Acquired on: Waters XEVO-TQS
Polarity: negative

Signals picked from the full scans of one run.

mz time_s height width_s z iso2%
585.083 485 9.6e7 80 - -
584.891 485 9.5e7 80 - -
377.130 485 9.3e7 39 - -
376.746 485 9.2e7 41 - -
584.827 485 9.1e7 82 - -
377.194 485 9.1e7 39 - -
376.682 485 8.9e7 41 - -
377.258 485 8.6e7 37 - -
585.275 485 7.9e7 82 - -
377.450 485 4.4e7 39 - -
586.043 485 3.8e7 84 - -
586.107 485 3.7e7 77 - -
376.874 487 1.0e8 37 - -
377.066 487 1.0e8 37 - -
585.211 487 8.5e7 77 - -
376.618 487 7.3e7 33 - -
376.554 487 6.5e7 33 - -
377.386 487 5.8e7 37 - -
585.467 487 4.8e7 80 - -
786.763 487 4.4e7 12 - -
585.531 487 4.2e7 77 - -
786.507 487 3.8e7 14 - -
786.699 487 3.6e7 16 - -
376.490 487 3.6e7 33 - -
786.571 487 3.6e7 16 - -
786.379 487 3.3e7 16 - -
586.299 487 3.2e7 80 - -
762.697 487 2.7e7 8 - -
762.633 487 2.5e7 12 - -
378.218 487 2.5e7 37 - -
255.328 489 1.3e8 10 - -
254.880 489 1.3e8 8 - -
254.944 489 1.3e8 8 - -
254.752 489 1.3e8 6 - -
254.816 489 1.3e8 8 - -
254.688 489 1.3e8 6 - -
255.392 489 1.2e8 10 - -
254.624 489 1.1e8 6 - -
255.456 489 9.3e7 10 - -
255.520 489 6.3e7 10 - -
